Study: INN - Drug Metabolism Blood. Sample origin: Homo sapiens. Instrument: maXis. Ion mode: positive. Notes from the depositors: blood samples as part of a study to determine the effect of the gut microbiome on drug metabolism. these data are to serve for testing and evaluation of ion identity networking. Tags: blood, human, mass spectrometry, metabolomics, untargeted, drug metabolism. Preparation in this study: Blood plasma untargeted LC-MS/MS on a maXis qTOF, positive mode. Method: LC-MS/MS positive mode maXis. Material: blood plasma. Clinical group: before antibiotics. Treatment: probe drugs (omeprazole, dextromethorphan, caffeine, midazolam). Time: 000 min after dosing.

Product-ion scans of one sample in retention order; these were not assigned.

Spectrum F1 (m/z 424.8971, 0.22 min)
strong (>30%): 288.9232 381.0254 220.9381
medium (5-30%): 226.9519 96.9218 382.0267 222.8694 90.9786 232.8965 191.0772 159.9661 218.9221 256.9411 323.0251 302.9393 337.0357 191.0404 355.1049

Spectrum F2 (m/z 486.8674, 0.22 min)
strong (>30%): 226.9549 216.9238 158.9643 90.9768
medium (5-30%): 232.8973 96.9212 234.8941 288.9225 403.0003 294.8699 242.9277 352.8992 218.9167 289.9274 460.9603 244.8745 216.8929 98.9157

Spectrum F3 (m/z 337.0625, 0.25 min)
strong (>30%): 337.0641
medium (5-30%): 204.0257 279.0564
weak (<5%): 247.0688 203.0794 175.0444 132.0042 178.0114 221.0903 233.0532 138.0553 280.0576 235.0631 146.0212 217.0545 160.0346 204.0816 205.0279

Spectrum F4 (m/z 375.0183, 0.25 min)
strong (>30%): 375.0204
medium (5-30%): 80.9490 331.0447 312.9548 287.0565
weak (<5%): 196.8679 357.0198 285.0197 338.9942 82.9439 197.0665 256.8307 198.8714 193.9780 227.0376 284.9612 203.0799 231.0614

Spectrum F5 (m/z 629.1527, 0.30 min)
strong (>30%): 337.0630
medium (5-30%): 315.0822 338.0657 629.1504
weak (<5%): 339.0625 204.0257

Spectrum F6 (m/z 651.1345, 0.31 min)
strong (>30%): 315.0816 359.0443 651.1349
medium (5-30%): 316.0834 360.0475 356.0477
weak (<5%): 355.0340 269.0512 357.0232 649.1230

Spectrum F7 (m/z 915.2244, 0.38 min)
strong (>30%): 623.1348 331.0530
medium (5-30%): 624.1409 333.0566 332.0591 293.1002 337.0620 349.0544 315.0799 625.1453
weak (<5%): 287.0560 629.1528 334.0533 626.1500 609.1431

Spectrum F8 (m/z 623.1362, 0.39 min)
strong (>30%): 331.0496 623.1363
medium (5-30%): 332.0482 540.0059 287.0570 349.0597 305.0652 558.0082 269.0436 477.9889 455.9831 333.0535 290.9271
weak (<5%): 269.9405 541.0031 475.9939 287.9539 331.9458

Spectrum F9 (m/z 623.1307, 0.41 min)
strong (>30%): 331.0480 623.1349
medium (5-30%): 540.0050 332.0486 287.0555 349.0558 558.0192 225.0574 475.9926 331.9517 477.9961 207.0489 393.9732 455.9901 333.0493 245.9392
weak (<5%): 305.0651 415.9808

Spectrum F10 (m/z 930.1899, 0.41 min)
strong (>30%): 293.0988
medium (5-30%): 638.0936 315.0826 639.1014 294.1046 667.0929 160.0633 295.1042 294.1508
weak (<5%): 316.0811 745.9468 371.0165 146.9560 638.0540 644.0978 665.1094 634.1072 683.0830

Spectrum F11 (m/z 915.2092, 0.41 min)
strong (>30%): 331.0508 623.1359
medium (5-30%): 624.1386 337.0620 332.0521 287.0559 333.0537 629.1599 315.0803
weak (<5%): 625.1429 293.0952 349.0552 661.0930

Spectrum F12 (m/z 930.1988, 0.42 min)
strong (>30%): 293.0982
medium (5-30%): 638.1055 315.0797 294.1053 640.1459 349.0157 636.0969 667.0905
weak (<5%): 160.0620 331.0530 639.1014 353.0232 114.0565 344.1310 375.0331 641.1396 683.0703 683.0327

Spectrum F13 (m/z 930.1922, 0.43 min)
strong (>30%): 293.0993
medium (5-30%): 315.0833 160.0597 638.0941 667.0997 353.0314 295.1126 349.0237 161.0676
weak (<5%): 294.1004 661.1094 132.0686 331.0501 930.1870 636.0968 546.5578 247.1030 285.2986

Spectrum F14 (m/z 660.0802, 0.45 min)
strong (>30%): 315.0847
medium (5-30%): 316.0856 528.0450 506.0359 214.9812 660.0708 368.0039 317.0873
weak (<5%): 528.2718 371.0003 641.2491 315.0210 445.0690 535.0599 546.0490 347.0421 459.1812 356.7653

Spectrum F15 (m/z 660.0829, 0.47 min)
strong (>30%): 315.0814
medium (5-30%): 368.9995 316.0853 230.1419 346.0188
weak (<5%): 315.1746 604.9317 326.9792 563.1196 315.0184 317.0785 225.9711 337.0609 489.0561 599.0755 294.1616 331.0370 618.0805

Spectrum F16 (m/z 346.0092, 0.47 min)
strong (>30%): 302.0230
medium (5-30%): 229.9980 303.0259 258.0302 346.0062 85.0269 156.9895 300.0316 173.9973 305.0332 187.0480 212.0257 236.9698 243.0443 114.9375 195.0853 261.0179 261.0747

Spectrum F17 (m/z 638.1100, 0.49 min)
strong (>30%): 293.0991 160.0618
medium (5-30%): 294.1018 315.0686 363.9860
weak (<5%): 132.0681 331.0408 293.0531 433.0054

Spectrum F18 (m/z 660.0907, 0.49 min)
strong (>30%): 315.0807 316.0806
medium (5-30%): 369.0091 337.0584 319.0081 205.1250 454.0567 339.0817 474.0356 160.0621 370.0059
weak (<5%): 314.9860 470.0440 196.1056 315.0136 546.0607 616.0731 305.1118

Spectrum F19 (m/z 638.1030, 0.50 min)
strong (>30%): 293.0995
medium (5-30%): 160.0631 294.1027
weak (<5%): 276.1519 345.9773 204.0324 347.0398 331.1020 523.2209 346.0289 439.9977 524.4843 161.0603 379.8895

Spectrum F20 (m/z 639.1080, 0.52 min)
strong (>30%): 293.0992
medium (5-30%): 347.0216 305.0251 160.0614 293.0559 295.1103 348.0724 315.0787 370.0292 534.9767 349.0215 596.9593 294.1147 187.0599 460.9341

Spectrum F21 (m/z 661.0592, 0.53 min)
strong (>30%): 315.0788
medium (5-30%): 316.0884 528.0583 315.0341 327.9300 454.9612
weak (<5%): 317.0854 440.1085 367.0988 369.0222 375.0062 368.9954 407.0870 600.9714 622.0283

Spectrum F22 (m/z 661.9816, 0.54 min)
strong (>30%): 315.0844 622.0311
medium (5-30%): 316.0810 659.9991 528.0355 317.0823 472.0048 660.0435 359.0530 621.9694 257.0779 369.0014 547.0443 647.0787 269.9330 499.0620 353.0333 370.0064

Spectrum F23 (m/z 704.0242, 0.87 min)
strong (>30%): 644.0067
medium (5-30%): 645.0294 614.8033 567.1577 135.0060 601.8682
weak (<5%): 605.7222

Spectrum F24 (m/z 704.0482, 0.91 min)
strong (>30%): 644.0142 645.0140
medium (5-30%): 520.1398 567.7879 510.5901 84.0809 603.0287 558.9633 134.9926 531.8815 342.8156 344.8665 641.8497 470.8055 701.0306 643.8124 608.7493

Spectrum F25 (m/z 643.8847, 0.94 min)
strong (>30%): 583.0178 370.9223 543.4387 365.1138 528.7402 544.8018 135.0059 563.9958 533.1832 510.8617 574.8193

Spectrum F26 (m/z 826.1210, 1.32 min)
strong (>30%): 622.0278
medium (5-30%): 188.0748 623.0181 384.9515 623.9188 715.7858 748.8687 132.0833 310.0359 582.8499 189.0738 205.1015 700.3298 593.5543 770.7891 652.9734 711.1555 621.8167

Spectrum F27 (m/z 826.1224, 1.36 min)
strong (>30%): 622.0315
medium (5-30%): 249.0640 205.1016 188.0734 644.0258 623.0161 624.0453 768.0968 732.8855 227.0731 598.8926 750.5895 695.2008
weak (<5%): 310.9934 528.9280 626.0554 783.5220 445.0266

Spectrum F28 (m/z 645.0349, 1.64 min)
strong (>30%): 175.0327 628.0649 164.9185 318.8756 226.9513 438.1935 579.0281 330.9019 408.8803

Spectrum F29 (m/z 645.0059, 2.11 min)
strong (>30%): 430.0390 598.8189 390.8567 292.1094 428.9283 532.9970 390.9458 526.8076 280.9302 482.8638 543.0155 620.7245 506.8047 510.7888

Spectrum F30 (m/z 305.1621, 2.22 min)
strong (>30%): 305.1619
medium (5-30%): 285.2570 262.9315 196.9805 198.9016 222.8634

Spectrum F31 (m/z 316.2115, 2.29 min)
strong (>30%): 316.2154 102.0902
medium (5-30%): 149.0663 103.0945 252.8634 221.9081 215.1003 281.9841 258.8254

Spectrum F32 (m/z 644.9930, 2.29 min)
strong (>30%): 643.2633 558.0046 404.8520 135.0013 412.9836 454.9849 478.0503 405.9178 513.8268 372.8505 382.8766 499.1746

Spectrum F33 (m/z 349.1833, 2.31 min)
strong (>30%): 349.1838
medium (5-30%): 303.9909 206.0510 204.8903 284.9384 201.1273
weak (<5%): 336.9730

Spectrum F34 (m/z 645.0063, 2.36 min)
strong (>30%): 354.7487 372.9873 476.8008 488.8370 494.9244 194.0225 458.9261 359.9379 465.0943 444.8351 585.0310 501.4386 258.9172 496.2165

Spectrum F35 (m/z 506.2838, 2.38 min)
strong (>30%): 506.2829
medium (5-30%): 459.2342 159.0927 129.0177 488.3250 129.1006 216.1349 489.3187 103.0608 463.0215 239.1373 147.0733 354.2054 470.3039 228.1057 254.1507 182.1044 475.2705

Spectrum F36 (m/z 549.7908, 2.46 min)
strong (>30%): 549.7872
medium (5-30%): 110.0732 111.0736 296.1594 159.0935 306.1208 138.0667 297.1606 173.1313
weak (<5%): 324.1378 428.9787 271.1782 321.1212 85.0278 172.0655 340.1365 86.0972 278.9132

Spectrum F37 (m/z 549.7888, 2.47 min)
strong (>30%): 549.7891
medium (5-30%): 324.1539 296.1506 110.0728 325.1481 297.1731 375.4598 111.0754 417.1554 288.2047 141.0524 401.2950 545.8085 159.0918 318.3552 199.1835 537.7573
weak (<5%): 155.0798

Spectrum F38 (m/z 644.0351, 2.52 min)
strong (>30%): 263.0798 532.6726 261.0945 274.9743 456.2517 642.3094 333.2174 162.0921 387.0137 638.4166 543.2677 488.9451 524.8405 356.9874 228.1686 529.3274 342.9362 633.7778

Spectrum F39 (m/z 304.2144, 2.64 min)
strong (>30%): 304.2177
medium (5-30%): 245.1407 209.9346 256.1224 280.2777 258.0976 80.9479 85.0295 131.0653 279.6986 181.0188
weak (<5%): 239.0924

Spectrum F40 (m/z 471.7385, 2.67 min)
strong (>30%): 86.0967 132.1024 133.1096
medium (5-30%): 324.1383 245.1888 110.0707 296.1530 261.1215 173.1342 87.0987 332.2185 297.1593 397.2181 160.0954 228.1065 265.1524 425.4337 355.1762

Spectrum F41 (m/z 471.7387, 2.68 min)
strong (>30%): 86.0963 132.1012
medium (5-30%): 324.1484 296.1525 245.1915 383.2142 201.1273 453.1873 349.1704 445.1078 445.5307 404.7902 353.0589 247.1950 110.0708 462.7415 470.2068 315.2220

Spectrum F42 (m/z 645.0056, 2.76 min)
strong (>30%): 554.7575 508.9112 375.8393 464.8857 554.5008 360.8825 486.9402 585.0481 583.2315 642.1834 610.8108 480.7287 574.9351 512.9808 523.9956 137.0094 314.1216 599.5630

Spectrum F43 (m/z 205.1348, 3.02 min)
strong (>30%): 205.1371
medium (5-30%): 178.1222 166.0465
weak (<5%): 128.0930 196.1343 138.0602

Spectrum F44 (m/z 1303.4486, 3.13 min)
strong (>30%): 204.0886 138.0549 366.1430
medium (5-30%): 275.0938 1240.8374 1294.1941 1286.6106 1299.9850 274.0918 1299.2750 1163.3392 1033.1888 1067.9459 91.0455 1295.5490 760.3474 1296.8608 930.9634

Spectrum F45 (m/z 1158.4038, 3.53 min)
strong (>30%): 86.0973 129.1042 189.1244 1149.1954 1148.9081 1153.9142 120.0828 1107.2155 284.1284 366.1407
medium (5-30%): 204.0836 1114.8419 656.8408 1156.0260 1155.4498 731.3967 912.7977 1101.6541

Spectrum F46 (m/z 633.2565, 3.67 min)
strong (>30%): 633.2566 299.1396
medium (5-30%): 498.0546 456.3057 255.1137 315.1446 411.1638 253.0997 510.5984 516.2388 294.7872 443.3535 301.1248 116.9190 333.1459 450.9008 456.1716
weak (<5%): 286.1320

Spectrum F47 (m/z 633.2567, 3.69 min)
strong (>30%): 633.2543 299.1404
medium (5-30%): 300.1468 255.1104 427.1502
weak (<5%): 285.1248 411.1563 327.1317 429.1683 271.1071 399.1556 459.3476 191.0908 383.1629 429.1268 245.1383 302.1203 369.1297

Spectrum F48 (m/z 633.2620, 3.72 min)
strong (>30%): 299.1400 301.1230
medium (5-30%): 443.1491 315.1335 459.3346 300.1400 350.8363 327.1349 616.2424 547.3257 257.1266 302.1167 486.0366 428.1319 430.1846 585.5577 256.1167 372.1751

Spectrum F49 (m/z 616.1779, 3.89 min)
strong (>30%): 616.1789
medium (5-30%): 557.1563 614.2007 223.9242 287.1494 479.2026 600.2502 416.1715
weak (<5%): 245.9361 299.1187 476.2352 445.2695 324.3014 186.9621 558.1570 480.2146 371.9659 474.9963

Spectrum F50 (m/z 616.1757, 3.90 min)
strong (>30%): 616.1773
medium (5-30%): 557.1681 614.1860 499.1495 558.1647
weak (<5%): 498.1568 478.2157 269.9389 598.7191 299.1520 548.5070 613.6249 462.2123 294.8756 488.7748 560.1653 300.1454 602.4454

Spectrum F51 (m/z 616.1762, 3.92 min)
strong (>30%): 616.1771
medium (5-30%): 557.1633 498.1474 558.1656
weak (<5%): 614.1873 499.1477 555.1716 462.1908 445.0032 559.1833 480.5701 452.2061 500.1568 321.9096 526.1268 194.0812 220.0699 542.1403

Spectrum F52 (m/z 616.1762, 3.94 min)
strong (>30%): 616.1782
medium (5-30%): 557.1630 498.1504 614.1852 558.1640
weak (<5%): 496.1491 559.1715 480.2089 499.1682 572.1465 370.4128 499.1428 393.9623 555.1701 598.1547 536.1749 555.1298 602.1287

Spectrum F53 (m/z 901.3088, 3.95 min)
strong (>30%): 616.1768
medium (5-30%): 617.1865 894.4584 881.3732 237.1307 618.1838 803.0446 215.0564 258.1093 670.3444 311.1676 822.7051 245.0704 802.0987 615.1782 789.3513 822.9435 884.4337

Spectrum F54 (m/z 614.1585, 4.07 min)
strong (>30%): 557.1578 558.1768 184.8895 572.1387 299.1375 599.2380 432.8136 573.1711 362.4033
medium (5-30%): 357.7316 384.1324 431.8273 83.0209 117.0952 263.8349 428.1415 531.8843 571.2581

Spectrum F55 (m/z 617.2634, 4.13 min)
strong (>30%): 557.1656 599.2484 540.0080 477.9916 476.1819 289.9414 413.9732 299.1406 416.7465 498.1475 516.8682 429.1415 615.1879
medium (5-30%): 317.1570 455.9853 558.1727 573.1549 614.2162

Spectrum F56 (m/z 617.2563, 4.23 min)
strong (>30%): 557.1746 287.1430 299.1467 540.0087 599.2534 615.1556 267.9389 558.0275 290.0039 413.9779 194.0822 455.9933 329.9602 427.1308 447.8669 614.1595 481.2087 560.7407

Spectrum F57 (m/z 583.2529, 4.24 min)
strong (>30%): 583.2526
medium (5-30%): 297.1225 367.8875 330.9861 294.7710 184.0761 487.1504 350.8646 256.1850 271.1513 337.2392 461.2213 479.9474 314.7647 323.1312 479.2042 502.0156 537.1346

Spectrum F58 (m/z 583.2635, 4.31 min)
strong (>30%): 297.1265 462.7107 428.3220 237.0993 227.9590 365.2184 303.8277 282.8797 449.9329 576.7610 372.3456 390.7935 571.5627 581.2309 259.1328 298.1389 520.9455
medium (5-30%): 299.1366

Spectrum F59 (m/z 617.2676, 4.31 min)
strong (>30%): 299.1454 599.2625 331.9565 476.2012 463.2022 540.0147 534.8578 462.2055 499.1609 560.2661 614.1866 138.0514 395.9717 557.9615
medium (5-30%): 413.9687 601.4091 477.9862 218.1168

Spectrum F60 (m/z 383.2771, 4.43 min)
strong (>30%): 383.2749
medium (5-30%): 187.1151 320.9110 270.0887 147.0823 359.8220 363.3268 233.1234 178.2260 215.0128 313.1673 381.1713 81.0692
weak (<5%): 334.8319 361.8264

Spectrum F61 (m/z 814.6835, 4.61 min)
strong (>30%): 184.0739
medium (5-30%): 811.9753 185.0799 814.6872 495.3719 616.3510 502.8138 185.0094 231.0494 460.8672
weak (<5%): 241.1846 694.5878 493.9005 768.4695 692.1596 771.9600 275.0974 533.6634

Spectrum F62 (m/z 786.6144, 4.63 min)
strong (>30%): 184.0753
medium (5-30%): 786.6039 361.2739 80.9441 767.4113 782.5693 311.2659 728.0613 722.7717
weak (<5%): 398.9007 677.7399 672.9641 481.8846 648.5764 680.5358 545.3408 255.2159 719.9279

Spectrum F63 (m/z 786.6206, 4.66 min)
strong (>30%): 184.0754
medium (5-30%): 375.7580 505.7775
weak (<5%): 546.1519 301.1502 197.9039 146.9851 279.0176 361.2751 512.6979 630.5858 712.8671 742.0128 632.6376 313.2233 359.8283 731.4779 226.1083

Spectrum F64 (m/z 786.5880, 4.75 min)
strong (>30%): 184.0755
medium (5-30%): 185.0761 595.6777 161.0233 578.3411 520.3430 82.9456 707.5591
weak (<5%): 301.7811 649.2453 698.9862 186.0754 267.1392 361.9519 406.0956 705.7971 537.5498 681.0854

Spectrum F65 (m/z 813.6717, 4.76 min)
strong (>30%): 184.0758
medium (5-30%): 592.7900 811.6802 183.9672 184.0323 185.0738 726.5414
weak (<5%): 97.0271 487.3294 190.8992 439.2498 782.0233 158.1233 537.1844 810.5875 575.2385 811.6188 767.2469

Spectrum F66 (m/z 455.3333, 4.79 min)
strong (>30%): 455.3353
medium (5-30%): 295.0537 261.1216 209.1308 397.3043 235.2152 97.1018 389.9803 399.2757 419.3364 119.0832 187.1440 378.2479 429.9969 287.2415 353.7219 436.0172 417.3434

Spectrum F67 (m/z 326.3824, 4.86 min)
strong (>30%): 326.3827
medium (5-30%): 243.8744 261.8980 310.3221 170.0005 215.8937 324.2672 118.0876 95.0137 202.8719 233.9006 217.8857 264.8916
weak (<5%): 200.0079 260.8489 237.8908 263.8877 139.9940

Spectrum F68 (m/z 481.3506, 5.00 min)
strong (>30%): 481.3531
medium (5-30%): 467.3742 479.3346 423.3549 308.3073 429.3815 267.1946 387.3346 283.0012 425.1829 299.2717 313.2510 355.2969 279.2220 307.2720 319.1151 478.3843 277.2148

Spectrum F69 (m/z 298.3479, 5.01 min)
strong (>30%): 298.3507
medium (5-30%): 83.0198 202.8721 260.1635 265.1141 256.9165 150.9859
weak (<5%): 244.9009 229.0347 155.9818 215.8850 263.2550 193.2025 105.0722 229.1980 251.9144 123.9521

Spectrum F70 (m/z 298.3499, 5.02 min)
strong (>30%): 298.3500
medium (5-30%): 204.1990 109.1041 131.1089 113.9779 141.0927 263.2422 137.0940 151.1121 261.1904 235.2361 282.9102

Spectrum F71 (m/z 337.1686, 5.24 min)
strong (>30%): 337.1684
medium (5-30%): 185.0129 199.0030 174.9924 171.0327 239.0551 170.9989 211.0301 253.0734 215.0239 184.9885 207.0727 225.0451 186.9811 223.0299 335.1590 153.0239 189.0036

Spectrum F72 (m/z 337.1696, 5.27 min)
strong (>30%): 337.1714
medium (5-30%): 335.1492 239.0567 226.0487 225.0468 203.0172 189.0151 174.9906 227.0426 179.0154 199.0264 205.0215 211.0283 211.0034 215.0212 213.0476 281.1112 241.0560

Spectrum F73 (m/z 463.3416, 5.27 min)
strong (>30%): 463.3441 183.1001
medium (5-30%): 209.1174 387.3329 275.2061 121.9580 429.3397 211.1361 97.1014 447.3526 303.2219 283.2079 295.2183 227.0223 238.1449 149.1236 425.0561 99.0783

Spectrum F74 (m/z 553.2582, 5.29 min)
strong (>30%): 553.2560 550.6288
medium (5-30%): 551.6319 185.0124 529.3121 119.0887 123.0467 241.0054 296.2455 495.2520 502.3854 550.3284 115.0767 159.1105 225.1501 304.0853 341.1537 505.4380
